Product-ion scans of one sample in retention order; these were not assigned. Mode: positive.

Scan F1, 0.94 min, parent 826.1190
Minor: 146.0586 189.0759 205.0959 206.1003 540.0022 623.0312 624.0410
Major: 188.0703 622.0286

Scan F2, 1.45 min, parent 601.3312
Minor: 115.0877 183.1483 211.1440 258.1546 316.1840
Major: 286.1490 601.3336

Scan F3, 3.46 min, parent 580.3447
Minor: 110.0697 171.1107 181.0971 187.1409 199.1073 215.1337 236.1198 245.1860 274.1305 294.1785 312.1924 336.1636 340.1879 563.3383 580.3439
Major: 235.1192 443.2867 562.3341

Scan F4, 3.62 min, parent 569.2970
Minor: 170.0923 215.1051 224.1029 242.1303 259.0966 267.1736 273.1848 283.1678
Major: 241.1284

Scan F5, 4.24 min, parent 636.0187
Minor: 120.0796 129.0988 141.1013 145.0606 199.1814 299.1820 315.1405 330.1513 356.1683 376.1562 389.1176 430.2074 459.1942 477.2081 507.1978 632.8308
Major: 505.2006 506.2043

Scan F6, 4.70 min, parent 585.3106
Minor: 136.0052 194.0471 227.1428 249.0436 301.1108 319.1179 344.0716 361.1391 369.0714 387.0837 414.1568 439.1494 457.1615 458.1670 509.2269 527.2387
Major: 135.0022 157.0597

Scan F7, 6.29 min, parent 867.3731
Minor: 437.1955 438.1949 455.1709 456.1724
Major: 453.1666 454.1704

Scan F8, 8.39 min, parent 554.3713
Minor: 135.0062
Major: 554.3720

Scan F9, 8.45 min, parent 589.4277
Minor: 135.0017
Major: 587.5497 589.4280

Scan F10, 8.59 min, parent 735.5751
Minor: 185.0752 379.2173 380.2843 381.2828 735.5743
Major: 184.0727 379.2838

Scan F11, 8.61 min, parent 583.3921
Minor: 135.0017
Major: 583.3936

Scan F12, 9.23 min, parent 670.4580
Minor: 128.9554
Major: 670.4598

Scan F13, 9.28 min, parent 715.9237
Minor: 125.0000 126.0551 135.0038 138.0543 144.0640 168.0668 185.0738 186.0756 204.0863 265.2709 283.2856 478.3313 502.4967 520.5078 521.5140
Major: 184.0720 264.2657

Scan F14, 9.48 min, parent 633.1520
Minor: 329.2420
Major: 633.1509

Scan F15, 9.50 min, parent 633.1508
Major: 633.1502

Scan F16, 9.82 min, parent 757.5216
Minor: 124.9999 146.9802 185.0773 226.9528 337.2748 757.5186
Major: 184.0731

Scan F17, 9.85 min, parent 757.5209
Minor: 124.9985 146.9829 226.9538 551.5011
Major: 184.0733 757.5220

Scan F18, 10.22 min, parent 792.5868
Minor: 146.9799 185.0751 607.5610 733.5142 792.5889
Major: 184.0728 605.5533 606.5571

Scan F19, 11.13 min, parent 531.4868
Minor: 90.9765 135.0059 158.9643 226.9527
Major: 531.4877

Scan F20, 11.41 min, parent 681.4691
Minor: 90.9761 135.0015 158.9627 216.9237 226.9500 295.8936 317.8790 615.4939
Major: 613.4811 614.4854

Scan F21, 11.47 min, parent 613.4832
Minor: 611.3301 611.4160
Major: 613.4812

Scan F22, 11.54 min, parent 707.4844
Minor: 90.9761 158.9659 303.2326 337.2733 338.2739 359.2550 641.5008 642.5114
Major: 639.4974 640.4997

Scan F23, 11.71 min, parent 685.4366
Major: 685.4368

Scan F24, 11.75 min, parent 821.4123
Minor: 218.9191 226.9520 317.8708 476.9291 687.4445
Major: 685.4345 686.4401

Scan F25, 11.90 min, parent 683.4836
Minor: 90.9768 317.8747 325.2089 617.5029
Major: 615.4970 616.4990

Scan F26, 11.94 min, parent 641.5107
Minor: 641.4434
Major: 641.5131

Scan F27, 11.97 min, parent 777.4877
Minor: 226.9528 559.5258 615.5030 643.5172
Major: 641.5101 642.5173

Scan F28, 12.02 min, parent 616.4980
Minor: 559.5117
Major: 616.4998

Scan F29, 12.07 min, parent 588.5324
Major: 587.5504 588.5342

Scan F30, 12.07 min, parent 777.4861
Minor: 359.2516 643.5206
Major: 641.5112 642.5160

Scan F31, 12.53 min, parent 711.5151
Minor: 135.0062 200.9489 317.8744 645.5320
Major: 643.5277 644.5300

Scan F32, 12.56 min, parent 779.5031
Minor: 90.9749 158.9615 226.9510 645.5385
Major: 643.5292 644.5309

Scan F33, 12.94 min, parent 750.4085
Minor: 226.9504 476.9282 712.3830
Major: 709.3802 710.3806 711.3826

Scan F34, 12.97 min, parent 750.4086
Minor: 158.9635 216.9190 226.9500 270.9733 712.3787 713.4081
Major: 709.3791 710.3833 711.3807

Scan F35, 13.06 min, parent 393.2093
Minor: 90.9766 158.9636 226.9525 391.1891
Major: 393.2094

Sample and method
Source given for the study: food metagenome
MS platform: maXis
Preparation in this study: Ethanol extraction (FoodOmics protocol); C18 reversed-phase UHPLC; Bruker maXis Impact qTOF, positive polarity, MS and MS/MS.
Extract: ethanol
Method: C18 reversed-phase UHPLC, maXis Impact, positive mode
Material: turkey
Study: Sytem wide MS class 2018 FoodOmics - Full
